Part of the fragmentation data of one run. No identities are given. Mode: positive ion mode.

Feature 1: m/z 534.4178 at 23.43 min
99.0843 = 11; 125.0887 = 12; 279.2267 = 19; 287.1678 = 12; 291.0711 = 12; 291.2475 = 100; 292.0714 = 13; 292.2466 = 44; 307.2417 = 11; 335.1303 = 12; 338.2619 = 18; 339.2547 = 14; 356.2990 = 74; 357.2882 = 19; 363.1210 = 13; 490.1654 = 20; 497.2147 = 12; 532.2679 = 28.

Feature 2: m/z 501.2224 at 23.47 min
95.0860 = 2; 271.2244 = 4; 285.2373 = 5; 291.2503 = 12; 292.2360 = 2; 313.2363 = 100; 314.2395 = 19; 409.1706 = 15; 450.2350 = 3; 501.2202 = 24.

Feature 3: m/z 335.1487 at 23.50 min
91.0613 = 8; 95.0801 = 9; 103.0454 = 10; 105.0636 = 16; 110.0367 = 8; 111.0437 = 9; 111.1131 = 7; 113.0307 = 17; 130.0399 = 7; 133.0745 = 8; 143.0986 = 7; 155.0734 = 19; 156.0704 = 8; 169.0878 = 9; 224.1127 = 10; 277.7183 = 9; 291.2514 = 51; 335.1463 = 100.

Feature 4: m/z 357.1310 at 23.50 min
97.0950 = 13; 99.0201 = 13; 109.1054 = 12; 116.0624 = 12; 160.0437 = 16; 277.2380 = 12; 279.1595 = 18; 282.0956 = 12; 297.1604 = 15; 297.2401 = 12; 314.2295 = 13; 320.3151 = 17; 339.2537 = 17; 340.2499 = 24; 341.2400 = 18; 343.2587 = 15; 355.2569 = 21; 357.1285 = 100.

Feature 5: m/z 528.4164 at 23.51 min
109.1017 = 30; 262.2010 = 33; 271.0386 = 31; 285.2338 = 71; 290.1662 = 31; 291.2511 = 100; 303.1416 = 32; 308.2814 = 30; 336.1923 = 31; 353.2073 = 32; 358.3008 = 31; 371.2418 = 30; 398.1915 = 38; 434.2450 = 43; 447.1988 = 31; 511.3522 = 51; 514.2781 = 34; 526.1762 = 42.

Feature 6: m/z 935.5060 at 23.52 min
213.0639 = 11; 275.1483 = 13; 285.2393 = 27; 306.1853 = 11; 311.0690 = 11; 313.2380 = 12; 387.2150 = 14; 436.2471 = 20; 436.3932 = 11; 456.2595 = 11; 469.2824 = 11; 479.2463 = 66; 480.2454 = 100; 481.2506 = 39; 483.2930 = 31; 541.1924 = 13; 604.4499 = 15; 904.5244 = 11.

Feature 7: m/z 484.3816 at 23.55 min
271.2235 = 55; 278.1041 = 19; 285.2469 = 20; 291.2427 = 27; 313.2407 = 100; 314.2540 = 40; 327.1923 = 20; 341.2658 = 14; 358.1533 = 15; 359.2538 = 14; 369.1584 = 15; 372.3436 = 15; 374.2212 = 20; 423.2955 = 17; 449.2282 = 21; 467.3455 = 35; 468.3518 = 39; 482.3633 = 16.

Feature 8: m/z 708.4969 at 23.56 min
130.0397 = 25; 277.2104 = 17; 291.2405 = 15; 313.2118 = 16; 321.2306 = 18; 347.1281 = 21; 386.2252 = 20; 409.1707 = 38; 416.1892 = 16; 417.1686 = 17; 418.1514 = 17; 479.2390 = 33; 498.2072 = 16; 501.2155 = 100; 679.3719 = 16; 691.4454 = 38; 692.4492 = 30; 706.4601 = 21.

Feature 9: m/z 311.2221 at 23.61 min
100.0731 = 26; 105.0799 = 30; 109.0978 = 28; 122.0781 = 23; 135.0587 = 28; 141.0865 = 33; 154.9758 = 35; 266.1060 = 32; 267.0881 = 100; 268.2630 = 26; 271.0505 = 36; 271.9800 = 33; 276.2045 = 25; 277.2024 = 77; 294.0822 = 86; 295.0904 = 73; 296.2117 = 39; 309.1848 = 35.

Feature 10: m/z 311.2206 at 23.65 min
105.0601 = 15; 107.0749 = 19; 109.0470 = 11; 125.1293 = 15; 135.0424 = 27; 136.0543 = 18; 161.1124 = 19; 259.8574 = 10; 266.0810 = 40; 267.0940 = 66; 275.2088 = 20; 277.2240 = 16; 279.2514 = 17; 282.1087 = 13; 294.0791 = 16; 295.0851 = 62; 296.2314 = 13; 311.2165 = 100.

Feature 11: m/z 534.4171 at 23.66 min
105.0776 = 4; 143.1145 = 4; 271.2184 = 7; 287.1986 = 3; 291.2442 = 26; 292.2610 = 4; 299.2444 = 3; 321.2504 = 8; 339.2630 = 15; 356.2932 = 100; 357.2976 = 34; 358.2988 = 7; 374.3074 = 8; 384.2141 = 3; 391.1868 = 7; 444.1266 = 3; 514.2552 = 4; 532.2234 = 5.

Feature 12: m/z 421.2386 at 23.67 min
107.0822 = 38; 113.0017 = 33; 113.0692 = 27; 114.0938 = 31; 147.0214 = 29; 259.1681 = 30; 260.0532 = 27; 291.2461 = 100; 308.2916 = 30; 313.2259 = 38; 331.1508 = 33; 334.1476 = 27; 335.2493 = 30; 375.3025 = 78; 396.0448 = 46; 404.1648 = 31; 418.0782 = 28; 419.2463 = 97.

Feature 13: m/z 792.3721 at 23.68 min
327.1397 = 19; 345.1489 = 17; 346.1444 = 6; 413.1859 = 18; 414.1857 = 13; 431.1947 = 24; 499.2190 = 8; 500.2074 = 9; 501.2184 = 5; 502.2221 = 6; 517.2199 = 19; 518.2325 = 8; 603.2789 = 6; 605.5538 = 22; 606.5660 = 5; 775.3384 = 14; 776.3309 = 9; 792.3646 = 100.

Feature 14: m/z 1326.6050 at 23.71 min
155.0708 = 100; 156.0734 = 8; 173.0815 = 4; 259.1169 = 4; 327.1432 = 28; 328.1468 = 4; 345.1539 = 26; 346.1569 = 4; 413.1797 = 10; 414.1828 = 2; 431.1909 = 13; 432.1936 = 3; 499.2137 = 4; 517.2249 = 5; 603.2615 = 2; 797.3176 = 2; 883.3535 = 3; 1326.5947 = 95.

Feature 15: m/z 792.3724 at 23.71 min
327.1448 = 24; 328.1439 = 4; 345.1478 = 15; 346.1459 = 7; 367.1346 = 5; 413.1726 = 15; 431.1849 = 19; 499.2163 = 9; 500.2102 = 6; 501.2104 = 6; 517.2288 = 19; 518.2288 = 19; 603.2344 = 6; 605.5536 = 15; 606.5338 = 10; 775.3370 = 12; 776.3450 = 10; 792.3622 = 100.

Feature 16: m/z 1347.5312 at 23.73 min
401.1032 = 3; 487.1443 = 2; 555.1827 = 2; 561.1868 = 3; 727.2541 = 3; 733.2569 = 3; 746.2500 = 2; 751.2827 = 2; 813.2964 = 2; 814.3015 = 2; 819.2827 = 3; 831.3234 = 2; 899.3251 = 2; 900.3282 = 2; 917.3412 = 3; 985.3668 = 2; 1089.4292 = 2; 1347.5204 = 100.

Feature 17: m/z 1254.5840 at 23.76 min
155.0712 = 58; 156.0743 = 4; 169.0879 = 4; 241.1085 = 3; 259.1200 = 4; 327.1419 = 18; 328.1498 = 3; 341.1582 = 7; 345.1543 = 18; 346.1581 = 3; 359.1622 = 5; 413.1759 = 3; 431.1907 = 7; 639.2471 = 3; 725.2977 = 3; 811.3361 = 3; 897.3694 = 3; 1254.5698 = 100.

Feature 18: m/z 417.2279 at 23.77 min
91.0474 = 28; 103.0501 = 18; 105.0624 = 17; 135.1132 = 16; 277.1090 = 17; 277.2148 = 30; 293.1690 = 29; 301.1603 = 17; 302.1023 = 65; 304.1332 = 17; 314.1019 = 18; 341.7336 = 17; 346.1375 = 87; 348.1183 = 100; 349.1052 = 20; 398.2509 = 19; 401.1946 = 25; 415.2678 = 22.

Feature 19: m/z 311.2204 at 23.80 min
91.0460 = 21; 109.0718 = 11; 113.0749 = 12; 117.0673 = 18; 120.0470 = 10; 131.0745 = 8; 159.1154 = 8; 183.0680 = 5; 275.2318 = 7; 277.2112 = 5; 277.7130 = 3; 278.2237 = 9; 291.0768 = 6; 295.0313 = 5; 295.2109 = 10; 296.1991 = 64; 309.1341 = 4; 311.2210 = 100.

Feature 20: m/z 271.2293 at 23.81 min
93.0715 = 37; 95.0793 = 61; 95.9638 = 8; 97.0791 = 27; 98.1014 = 25; 103.0824 = 42; 109.0960 = 100; 115.0543 = 26; 129.0828 = 10; 137.1254 = 30; 255.1493 = 33; 269.1183 = 26.

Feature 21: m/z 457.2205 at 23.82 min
98.9811 = 9; 273.1422 = 2; 285.2413 = 100; 286.2456 = 17; 291.1540 = 7; 303.1540 = 3; 365.2027 = 4; 421.2380 = 4; 439.2059 = 8; 440.2036 = 3; 457.2168 = 26.

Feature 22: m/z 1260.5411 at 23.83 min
367.1296 = 3; 453.1675 = 4; 539.2094 = 4; 557.2224 = 4; 625.2357 = 3; 639.2744 = 3; 725.2781 = 4; 743.2972 = 3; 797.3166 = 3; 811.3314 = 3; 883.3486 = 4; 915.3755 = 4; 983.4009 = 4; 1001.4100 = 3; 1155.4744 = 3; 1256.5784 = 5; 1257.5563 = 7; 1260.5282 = 100.

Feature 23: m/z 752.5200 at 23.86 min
277.2094 = 3; 285.2513 = 3; 308.1795 = 2; 309.2065 = 3; 321.2426 = 2; 393.2549 = 3; 460.2670 = 3; 461.2828 = 3; 466.1087 = 2; 467.3117 = 2; 565.5140 = 8; 623.3610 = 2; 719.4387 = 2; 735.4809 = 24; 736.4930 = 11; 737.5009 = 4; 750.5020 = 3; 752.5148 = 100.

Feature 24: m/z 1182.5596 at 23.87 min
155.0716 = 19; 169.0827 = 4; 327.1467 = 5; 345.1804 = 4; 359.1863 = 5; 409.1716 = 3; 413.1648 = 3; 427.1825 = 4; 480.2443 = 4; 501.2168 = 5; 553.2164 = 4; 653.2374 = 3; 739.3180 = 3; 811.3423 = 3; 843.3457 = 5; 997.4146 = 4; 1165.5148 = 4; 1182.5519 = 100.

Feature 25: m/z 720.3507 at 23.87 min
273.1350 = 8; 287.2119 = 10; 291.2442 = 8; 327.1376 = 18; 345.1562 = 16; 422.1569 = 16; 430.1533 = 10; 431.1927 = 26; 435.2645 = 9; 445.2011 = 14; 446.2142 = 8; 501.2241 = 10; 512.2554 = 10; 531.2379 = 8; 551.4882 = 11; 703.3267 = 19; 718.5257 = 26; 720.3474 = 100.

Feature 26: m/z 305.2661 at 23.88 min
95.0849 = 6; 97.0951 = 42; 104.0442 = 8; 105.0433 = 9; 109.0974 = 15; 111.1269 = 6; 120.0810 = 6; 123.1184 = 7; 129.0652 = 6; 133.0627 = 6; 146.0545 = 27; 164.0662 = 6; 271.1028 = 6; 271.2324 = 100; 272.2343 = 33; 287.2367 = 8; 290.1306 = 6; 303.1859 = 5.

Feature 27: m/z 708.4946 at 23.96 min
277.2156 = 4; 285.2454 = 2; 331.2355 = 2; 353.2137 = 2; 385.9870 = 2; 394.3212 = 3; 405.2127 = 2; 418.1767 = 2; 419.1963 = 2; 423.0821 = 2; 479.2400 = 3; 481.2587 = 2; 501.2395 = 2; 565.5027 = 2; 579.3345 = 2; 691.4521 = 32; 692.4611 = 17; 708.4893 = 100.

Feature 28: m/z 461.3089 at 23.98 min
132.0377 = 9; 255.2125 = 6; 278.1753 = 6; 285.2379 = 15; 294.2282 = 7; 297.1012 = 12; 301.0882 = 7; 313.2454 = 10; 331.2385 = 100; 332.2450 = 8; 333.2295 = 16; 358.2176 = 8; 365.2077 = 7; 419.2037 = 9; 443.2917 = 88; 444.2988 = 19; 445.2952 = 15; 459.1995 = 11.

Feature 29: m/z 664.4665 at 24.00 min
133.0794 = 4; 265.1607 = 6; 285.2395 = 5; 303.2233 = 4; 321.2366 = 10; 355.2537 = 6; 378.1424 = 4; 404.2371 = 5; 523.4753 = 6; 524.4713 = 4; 535.3046 = 4; 536.2931 = 4; 551.4935 = 4; 603.4108 = 4; 647.4332 = 57; 648.4406 = 21; 649.4446 = 5; 664.4573 = 100.

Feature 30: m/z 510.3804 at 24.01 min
107.0850 = 4; 271.2246 = 3; 313.2239 = 3; 321.2460 = 3; 337.2462 = 7; 338.2576 = 3; 339.2719 = 12; 353.2076 = 3; 355.2620 = 100; 356.2674 = 15; 357.2871 = 3; 369.3000 = 5; 370.2799 = 3; 373.2699 = 16; 374.2654 = 5; 457.3184 = 8; 476.3074 = 8; 494.3354 = 3.

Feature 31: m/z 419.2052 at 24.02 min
113.0554 = 23; 123.1212 = 9; 253.1493 = 29; 254.1543 = 10; 265.1560 = 12; 288.1219 = 17; 291.2417 = 17; 295.2354 = 12; 297.1872 = 9; 302.1057 = 25; 306.1442 = 10; 331.0718 = 9; 365.3332 = 11; 400.1888 = 39; 401.1968 = 14; 403.1369 = 9; 403.3039 = 11; 419.2082 = 100.

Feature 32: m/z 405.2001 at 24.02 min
197.8179 = 18; 270.0229 = 32; 271.2182 = 18; 281.1487 = 19; 285.2376 = 100; 288.0874 = 21; 291.2437 = 40; 297.1847 = 18; 300.2887 = 18; 307.2405 = 19; 311.1533 = 20; 317.1501 = 19; 330.2444 = 58; 331.2457 = 39; 368.2607 = 18; 371.2330 = 24; 372.2455 = 24; 387.2393 = 51.

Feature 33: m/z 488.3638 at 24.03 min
91.0540 = 55; 120.0344 = 34; 271.2173 = 53; 277.2080 = 36; 293.1821 = 29; 321.2379 = 27; 322.2742 = 30; 354.2620 = 39; 359.2110 = 100; 360.2204 = 39; 405.2090 = 45; 407.2468 = 32; 426.2415 = 28; 441.2800 = 31; 455.1806 = 29; 470.2508 = 85; 471.3239 = 71; 486.3384 = 42.

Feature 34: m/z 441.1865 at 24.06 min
97.0596 = 14; 104.0434 = 13; 174.0588 = 14; 274.0958 = 13; 275.1278 = 22; 276.1317 = 26; 277.2193 = 13; 285.2385 = 40; 286.2300 = 16; 287.1308 = 50; 288.1381 = 17; 315.1808 = 19; 332.0350 = 14; 407.3254 = 13; 423.2954 = 17; 425.1493 = 14; 439.2246 = 40; 441.1868 = 100.

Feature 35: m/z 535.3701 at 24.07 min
95.0865 = 24; 265.1718 = 16; 271.2218 = 52; 291.2246 = 14; 293.2129 = 15; 303.2072 = 11; 317.8810 = 11; 321.2116 = 10; 336.7334 = 13; 384.2077 = 15; 405.1909 = 14; 414.3041 = 17; 415.2497 = 20; 499.3058 = 100; 500.3243 = 26; 502.2419 = 16; 517.3475 = 12; 533.3593 = 14.

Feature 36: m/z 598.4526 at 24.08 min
107.9725 = 10; 115.0788 = 12; 117.0875 = 19; 269.1573 = 9; 288.1929 = 16; 291.2288 = 11; 309.2343 = 21; 311.2164 = 9; 331.2428 = 20; 343.1850 = 11; 351.2081 = 12; 359.1304 = 10; 425.3105 = 11; 581.4212 = 44; 582.4451 = 11; 583.4361 = 39; 596.3586 = 12; 598.4450 = 100.

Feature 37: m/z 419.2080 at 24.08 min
110.0351 = 21; 111.0044 = 25; 127.0742 = 17; 131.0162 = 24; 133.1010 = 24; 231.0493 = 19; 265.1441 = 35; 268.0883 = 18; 280.2575 = 22; 295.2325 = 40; 296.2270 = 20; 302.0968 = 94; 347.0838 = 19; 365.3075 = 22; 385.2562 = 24; 403.2276 = 17; 417.2034 = 32; 419.2060 = 100.

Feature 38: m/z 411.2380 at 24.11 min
95.0827 = 12; 105.0606 = 19; 107.1309 = 13; 138.0515 = 13; 159.1131 = 12; 208.9035 = 10; 271.2155 = 40; 284.1769 = 11; 297.1801 = 12; 313.2559 = 11; 335.2218 = 11; 352.3550 = 24; 356.2747 = 12; 367.1972 = 11; 373.2503 = 12; 392.2774 = 15; 409.3000 = 30; 411.2413 = 100.

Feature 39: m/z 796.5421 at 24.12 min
123.1056 = 17; 270.0298 = 16; 271.2208 = 38; 296.1316 = 15; 319.1518 = 17; 411.2437 = 41; 421.2914 = 15; 429.1767 = 16; 439.3166 = 17; 446.2661 = 20; 507.2504 = 17; 512.1645 = 28; 550.3068 = 16; 606.5536 = 22; 607.5784 = 22; 765.5040 = 16; 780.5300 = 22; 796.5403 = 100.

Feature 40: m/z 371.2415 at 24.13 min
107.0806 = 25; 109.0441 = 28; 120.0466 = 30; 121.0884 = 26; 267.2022 = 25; 277.2170 = 28; 292.3094 = 38; 293.0508 = 100; 309.2760 = 48; 325.0821 = 37; 335.2925 = 66; 339.2458 = 30; 352.3554 = 29; 354.3599 = 29; 355.2764 = 30; 356.2581 = 36; 369.2973 = 38; 369.4267 = 28.

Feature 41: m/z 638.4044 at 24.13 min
271.2115 = 41; 297.2355 = 60; 311.2197 = 100; 325.2154 = 34; 335.2053 = 46; 336.2440 = 48; 337.9537 = 34; 347.2546 = 33; 350.1384 = 32; 351.2448 = 46; 380.3332 = 92; 392.3041 = 30; 400.1509 = 37; 429.3015 = 44; 495.4510 = 69; 501.2003 = 37; 523.4599 = 31; 582.2570 = 31.

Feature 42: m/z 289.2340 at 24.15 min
93.0523 = 2; 94.0502 = 3; 95.0819 = 9; 104.0475 = 3; 105.0876 = 3; 106.0712 = 3; 107.0466 = 6; 109.0977 = 11; 116.0432 = 2; 120.0373 = 4; 129.0953 = 2; 161.0480 = 2; 271.2328 = 13; 272.2022 = 21; 273.1956 = 4; 274.2061 = 3; 287.2113 = 100; 289.2312 = 11.

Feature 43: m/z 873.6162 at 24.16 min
270.0280 = 52; 313.2957 = 41; 321.1921 = 49; 338.2622 = 54; 364.1813 = 42; 373.2863 = 57; 377.2165 = 46; 385.0797 = 44; 393.3522 = 41; 405.1931 = 43; 411.1048 = 45; 413.2881 = 71; 463.2315 = 42; 586.2662 = 40; 605.5518 = 100; 792.5539 = 48; 857.6105 = 85; 859.6106 = 53.

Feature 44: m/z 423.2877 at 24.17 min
85.8933 = 4; 160.0828 = 5; 251.0400 = 3; 261.0707 = 5; 274.2275 = 4; 284.1862 = 3; 295.1784 = 9; 305.1127 = 4; 306.9936 = 4; 308.3038 = 4; 392.1802 = 5; 405.2855 = 5; 406.2632 = 8; 406.9123 = 4; 421.1364 = 5; 421.2832 = 100; 421.4395 = 4; 423.2926 = 84.

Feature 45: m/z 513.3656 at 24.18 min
110.1033 = 52; 271.2437 = 73; 285.2428 = 100; 287.2058 = 54; 291.2531 = 80; 311.2150 = 74; 327.1979 = 88; 340.1846 = 54; 370.2960 = 54; 426.2178 = 52; 434.2583 = 52; 453.2133 = 51; 472.8492 = 61; 477.2333 = 56; 494.2595 = 60; 495.2539 = 57; 496.2896 = 51; 511.3306 = 84.

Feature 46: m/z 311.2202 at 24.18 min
97.1030 = 4; 105.0620 = 8; 112.8748 = 1; 124.0295 = 2; 135.0448 = 4; 167.0064 = 3; 270.0886 = 3; 278.1854 = 5; 293.2289 = 4; 294.2936 = 4; 296.1973 = 5; 308.2213 = 1; 309.1922 = 13; 311.2184 = 100.

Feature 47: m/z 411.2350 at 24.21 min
91.0481 = 2; 111.0799 = 2; 117.0677 = 2; 130.0637 = 2; 268.7912 = 2; 271.2232 = 20; 272.2072 = 2; 293.2058 = 4; 294.2502 = 2; 301.1479 = 2; 352.3402 = 3; 371.1593 = 5; 392.2901 = 2; 395.2965 = 3; 400.2169 = 2; 409.1091 = 3; 409.2973 = 11; 411.2316 = 100.

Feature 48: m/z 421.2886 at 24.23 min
93.0701 = 8; 105.0632 = 11; 106.0590 = 9; 120.0364 = 13; 261.2021 = 8; 270.1696 = 8; 277.1959 = 8; 278.2017 = 8; 283.1869 = 18; 295.1761 = 48; 308.1802 = 8; 321.1413 = 100; 363.2342 = 8; 378.1460 = 7; 403.3152 = 19; 405.2965 = 9; 407.2680 = 9; 418.9350 = 7.

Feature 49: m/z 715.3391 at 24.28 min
155.0676 = 25; 281.1002 = 89; 327.1454 = 55; 345.1505 = 100; 367.1449 = 62; 385.1476 = 27; 413.1792 = 52; 421.2241 = 48; 427.1841 = 22; 431.1885 = 65; 432.1914 = 21; 453.1754 = 55; 499.2131 = 43; 517.2241 = 63; 539.2123 = 19; 603.2556 = 46; 689.2932 = 29; 713.4464 = 21.

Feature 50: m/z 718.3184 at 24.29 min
155.0682 = 28; 281.1014 = 89; 282.1007 = 20; 299.1081 = 19; 311.2177 = 22; 327.1378 = 35; 345.1567 = 70; 346.1479 = 23; 367.1337 = 100; 368.1382 = 22; 411.2256 = 19; 421.2255 = 42; 431.1961 = 45; 433.2037 = 26; 449.2034 = 19; 453.1831 = 38; 499.2059 = 18; 539.2087 = 23.

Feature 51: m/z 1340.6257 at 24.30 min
155.0705 = 67; 156.0728 = 6; 169.0868 = 5; 173.0835 = 4; 259.1200 = 6; 327.1415 = 29; 328.1456 = 6; 341.1552 = 10; 345.1533 = 35; 346.1587 = 5; 359.1676 = 6; 413.1825 = 9; 427.1931 = 4; 431.1908 = 15; 445.2085 = 4; 499.2182 = 3; 517.2258 = 5; 1340.6113 = 100.

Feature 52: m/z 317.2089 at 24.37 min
105.0454 = 7; 145.0725 = 8; 151.0023 = 4; 159.0644 = 7; 164.0749 = 8; 194.1584 = 9; 271.1893 = 7; 279.2457 = 9; 280.2228 = 9; 284.0916 = 20; 288.0596 = 7; 288.2150 = 5; 298.2519 = 17; 300.0650 = 6; 300.2441 = 10; 303.0987 = 10; 306.2316 = 7; 317.2046 = 100.

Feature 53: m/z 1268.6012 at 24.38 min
101.0555 = 3; 155.0732 = 23; 169.0865 = 2; 259.1009 = 3; 273.1338 = 5; 327.1433 = 17; 341.1605 = 13; 342.1639 = 3; 345.1511 = 20; 359.1732 = 10; 413.1778 = 4; 431.1886 = 6; 445.2068 = 6; 531.2430 = 3; 604.2684 = 2; 703.3050 = 2; 825.3317 = 2; 1268.5864 = 100.

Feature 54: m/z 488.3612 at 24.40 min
91.0515 = 14; 119.0711 = 9; 120.0407 = 6; 121.0596 = 6; 271.1453 = 17; 272.1490 = 9; 277.2194 = 31; 303.2185 = 8; 315.1777 = 12; 352.2528 = 6; 353.2458 = 7; 359.2040 = 100; 360.2147 = 14; 409.1822 = 6; 471.3365 = 45; 472.3242 = 31; 473.3441 = 6; 486.3044 = 10.

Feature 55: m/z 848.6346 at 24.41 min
117.0855 = 31; 299.0612 = 37; 299.2597 = 55; 311.2187 = 48; 312.2891 = 30; 350.2626 = 43; 371.1042 = 38; 408.3246 = 37; 429.0841 = 45; 445.1332 = 33; 465.3411 = 29; 521.2438 = 29; 562.1954 = 43; 563.1277 = 53; 582.4067 = 38; 832.5806 = 74; 833.5902 = 51; 848.6423 = 100.

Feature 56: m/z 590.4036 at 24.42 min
105.0686 = 49; 107.0750 = 43; 283.1866 = 44; 291.2229 = 100; 298.1571 = 44; 300.2161 = 59; 307.2173 = 55; 311.2124 = 67; 336.2475 = 52; 355.2592 = 53; 372.0817 = 46; 405.2458 = 44; 427.3087 = 71; 519.3257 = 45; 521.3966 = 45; 575.3555 = 61; 588.3661 = 75; 588.5582 = 50.

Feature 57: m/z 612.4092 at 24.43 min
103.0535 = 22; 270.1347 = 30; 271.2221 = 60; 291.2294 = 45; 311.2230 = 100; 313.2657 = 27; 321.2376 = 73; 322.2321 = 66; 323.2227 = 41; 324.2094 = 29; 325.2150 = 32; 327.2169 = 52; 335.2649 = 23; 346.1721 = 29; 395.3682 = 24; 441.2779 = 22; 447.1719 = 22; 580.3605 = 27.

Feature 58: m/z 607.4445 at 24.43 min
107.0600 = 11; 271.2261 = 24; 291.2473 = 16; 299.2606 = 11; 311.2118 = 13; 311.3258 = 10; 317.2074 = 66; 318.2103 = 32; 320.2386 = 22; 321.2321 = 100; 322.2365 = 14; 334.1794 = 10; 340.0151 = 11; 415.2058 = 11; 591.3456 = 12; 604.3395 = 18; 605.3062 = 16; 605.4549 = 11.

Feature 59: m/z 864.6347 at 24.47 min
125.1024 = 61; 283.2587 = 47; 304.1506 = 57; 309.1937 = 62; 343.1210 = 51; 420.2505 = 49; 444.0827 = 47; 456.8909 = 50; 463.2498 = 92; 500.2495 = 58; 552.4921 = 51; 578.1429 = 50; 586.5048 = 53; 588.3575 = 54; 598.2695 = 50; 643.8134 = 68; 848.5594 = 100; 850.3267 = 50.

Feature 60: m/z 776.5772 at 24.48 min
131.1102 = 8; 133.0806 = 12; 293.1626 = 9; 343.2265 = 8; 359.1895 = 9; 396.2773 = 9; 397.2295 = 9; 430.9081 = 13; 433.2204 = 9; 456.1185 = 8; 470.2092 = 9; 488.3107 = 8; 574.1457 = 7; 641.2413 = 8; 642.5139 = 8; 759.5356 = 14; 760.5527 = 21; 776.5720 = 100.

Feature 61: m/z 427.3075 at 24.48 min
93.0671 = 36; 95.0812 = 21; 101.0702 = 21; 105.0715 = 24; 108.0912 = 28; 218.2360 = 22; 274.0440 = 28; 285.2632 = 27; 288.0264 = 27; 292.1471 = 30; 301.2427 = 24; 311.2235 = 28; 315.1906 = 25; 374.2641 = 21; 392.0663 = 26; 395.1407 = 23; 409.2181 = 43; 425.2927 = 100.

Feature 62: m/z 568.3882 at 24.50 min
271.1398 = 43; 281.1968 = 32; 291.2336 = 100; 293.2350 = 32; 299.2506 = 51; 311.3071 = 49; 325.1633 = 34; 335.1289 = 33; 341.1949 = 34; 343.1276 = 36; 353.2087 = 54; 368.2265 = 30; 397.2383 = 31; 414.3004 = 67; 533.4031 = 34; 550.2292 = 35; 566.3788 = 42; 568.3846 = 36.

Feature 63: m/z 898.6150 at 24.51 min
271.2397 = 43; 299.1007 = 57; 325.2767 = 100; 337.2642 = 52; 367.1500 = 56; 391.1799 = 43; 414.3705 = 51; 437.3124 = 65; 450.1866 = 44; 480.2303 = 42; 508.2263 = 47; 555.2208 = 47; 562.7421 = 42; 582.2362 = 42; 729.2487 = 47; 743.3523 = 55; 883.5823 = 52; 896.8808 = 45.

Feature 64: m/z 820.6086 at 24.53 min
111.1150 = 63; 130.0948 = 36; 299.2649 = 40; 310.1948 = 33; 335.1157 = 45; 392.3101 = 51; 395.1529 = 59; 397.2642 = 33; 410.2334 = 35; 421.2373 = 38; 470.1940 = 34; 481.3039 = 35; 500.0727 = 36; 547.2368 = 33; 552.4976 = 60; 621.4630 = 35; 804.5782 = 100; 806.3840 = 40.

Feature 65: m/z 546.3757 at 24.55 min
89.0466 = 47; 93.0661 = 58; 105.0301 = 41; 221.1931 = 55; 270.1818 = 42; 273.0943 = 41; 286.9749 = 41; 291.2354 = 100; 292.2253 = 86; 317.2110 = 46; 342.2046 = 50; 382.3310 = 56; 392.2368 = 47; 511.3392 = 45; 527.3589 = 65; 543.3502 = 57; 544.3676 = 87; 546.3687 = 43.

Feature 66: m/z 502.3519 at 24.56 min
120.0356 = 25; 121.0639 = 52; 266.2171 = 30; 284.0678 = 24; 291.2271 = 100; 313.2346 = 32; 314.2333 = 30; 316.2966 = 24; 335.1250 = 33; 341.3049 = 27; 348.3177 = 26; 363.1848 = 26; 365.1089 = 27; 367.1046 = 40; 459.2892 = 25; 485.3322 = 47; 486.2083 = 27; 500.2940 = 55.

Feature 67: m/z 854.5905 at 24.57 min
265.1288 = 86; 292.2280 = 93; 293.9959 = 77; 299.1848 = 93; 303.1376 = 71; 316.1885 = 75; 342.3145 = 71; 415.2039 = 77; 424.3032 = 86; 484.4034 = 73; 533.2775 = 79; 565.2910 = 100; 587.0397 = 77; 589.4722 = 77; 774.4355 = 75; 812.0007 = 82; 838.5571 = 95; 840.5406 = 73.

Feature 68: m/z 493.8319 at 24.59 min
91.0588 = 92; 121.0992 = 69; 130.0416 = 94; 263.9904 = 92; 271.0311 = 71; 272.1844 = 87; 276.2144 = 74; 283.2556 = 71; 291.2482 = 74; 294.0656 = 81; 295.2333 = 63; 303.0816 = 65; 324.1302 = 100; 345.1869 = 84; 357.1433 = 65; 401.1675 = 73; 404.3144 = 71; 429.3201 = 86.

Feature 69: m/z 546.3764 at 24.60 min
91.0529 = 33; 121.0664 = 39; 133.0828 = 64; 271.1524 = 30; 283.1635 = 27; 291.2330 = 100; 292.2497 = 36; 317.2616 = 25; 327.2061 = 23; 335.2603 = 25; 353.2145 = 27; 371.2145 = 26; 395.2328 = 23; 429.2387 = 31; 459.2626 = 31; 474.7892 = 25; 544.2935 = 23; 546.3839 = 31.

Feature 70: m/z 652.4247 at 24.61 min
125.0043 = 5; 184.0781 = 4; 271.2299 = 4; 314.2365 = 3; 343.2841 = 2; 356.0972 = 3; 357.3125 = 3; 384.1529 = 3; 396.2928 = 3; 455.2455 = 2; 466.2536 = 3; 496.3457 = 2; 511.4039 = 3; 572.3002 = 2; 621.4028 = 4; 622.4329 = 4; 650.3778 = 4; 652.4163 = 100.

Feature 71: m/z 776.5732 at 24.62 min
95.0767 = 3; 111.1118 = 3; 301.2741 = 3; 307.2270 = 3; 315.9972 = 3; 353.1024 = 3; 353.2193 = 4; 359.1061 = 3; 422.0434 = 3; 430.9189 = 3; 484.2216 = 3; 488.2990 = 4; 591.3599 = 4; 606.5613 = 4; 609.3989 = 3; 759.5386 = 31; 760.5463 = 12; 776.5700 = 100.

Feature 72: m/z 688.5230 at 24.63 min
133.0964 = 5; 270.0464 = 6; 301.2815 = 7; 309.1786 = 6; 385.9727 = 5; 415.2436 = 7; 503.3090 = 7; 535.3245 = 6; 537.4864 = 6; 549.5004 = 5; 551.4818 = 8; 562.2625 = 5; 570.4218 = 4; 669.4887 = 4; 671.4815 = 47; 672.4863 = 19; 686.5026 = 5; 688.5203 = 100.

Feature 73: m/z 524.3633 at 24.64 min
121.0637 = 55; 133.0889 = 61; 135.0751 = 59; 271.2061 = 38; 273.2144 = 61; 291.2375 = 100; 292.2324 = 56; 299.2602 = 47; 309.1895 = 82; 311.2237 = 61; 341.1873 = 54; 355.7224 = 38; 385.1967 = 36; 470.4308 = 37; 486.2745 = 39; 508.2172 = 34; 521.3469 = 49; 522.1961 = 59.

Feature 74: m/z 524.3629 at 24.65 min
103.0463 = 12; 121.0622 = 61; 132.0881 = 21; 291.2312 = 100; 292.1433 = 12; 309.1790 = 32; 327.1968 = 16; 353.2040 = 25; 385.2078 = 21; 388.2980 = 13; 390.2712 = 14; 395.2551 = 13; 441.2715 = 14; 451.2318 = 14; 479.2417 = 24; 520.3338 = 17; 521.3718 = 13; 522.3546 = 16.

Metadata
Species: Bacteria (unidentified marine isolate)
Acquired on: micrOTOF-Q II
Material: bacterial culture extract
Medium: A1 liquid medium
Insecticidal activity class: B
Method: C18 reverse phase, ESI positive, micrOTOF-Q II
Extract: ethyl acetate
Project: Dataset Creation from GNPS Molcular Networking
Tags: Marine, Bacteria
